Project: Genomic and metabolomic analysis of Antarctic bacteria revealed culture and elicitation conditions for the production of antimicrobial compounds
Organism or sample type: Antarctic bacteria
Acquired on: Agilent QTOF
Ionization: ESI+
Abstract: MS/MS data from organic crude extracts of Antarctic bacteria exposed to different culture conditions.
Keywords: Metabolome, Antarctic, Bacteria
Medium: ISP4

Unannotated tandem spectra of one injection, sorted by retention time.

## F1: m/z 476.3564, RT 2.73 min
strong (>30%): 55.0313 69.0405 83.0497
medium (5-30%): 54.9956 56.0331 57.0453 72.9966 79.0224 81.0359 83.0143 95.0439 97.0602 107.0395 121.0495 183.0121
weak (<5%): 77.0074 82.0378 97.0201

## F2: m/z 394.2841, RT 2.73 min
strong (>30%): 55.0295 80.0171 93.0160 107.0140 120.0289 133.9893 167.0003 183.0145 184.0229
medium (5-30%): 65.0133 66.0180 83.0531 105.9824 106.0064 108.0174 129.0197 130.0077 166.0012 168.9998 180.9990 182.0051 185.0173

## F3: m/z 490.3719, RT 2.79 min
strong (>30%): 55.0316 69.0408
medium (5-30%): 54.9933 56.0342 67.0269 69.0034 72.9952 79.0198 81.0370 83.0148 83.0518 85.0271 91.0154 93.0292 95.0452 97.0241 97.0614 105.0231 121.0500 134.0064
weak (<5%): 87.0116 98.0639

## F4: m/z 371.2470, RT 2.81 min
strong (>30%): 339.1842 340.1879
medium (5-30%): 157.0865 182.0927 184.1102 325.1664

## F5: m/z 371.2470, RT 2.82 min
strong (>30%): 339.1844 340.1879
medium (5-30%): 157.0866 182.0924 184.1105 325.1659 341.1894
weak (<5%): 158.0964

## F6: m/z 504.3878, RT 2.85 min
strong (>30%): 55.0314 69.0411
medium (5-30%): 57.0086 57.0498 67.0267 70.0458 72.9959 79.0236 81.0377 83.0136 85.0316 93.0313 94.0340 95.0453 97.0613 111.0687 121.0514 132.0261 174.0578
weak (<5%): 99.0367 171.0332 342.2838

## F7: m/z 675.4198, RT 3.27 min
strong (>30%): 54.0354 57.0684 79.0084 95.0874
medium (5-30%): 69.0341 83.0824 93.0510 93.0659 175.1303 184.0927 186.1300 206.0865 243.0942 289.1698 302.0524 302.1072 368.2099 391.1384 411.2910 644.9471
weak (<5%): 61.0676
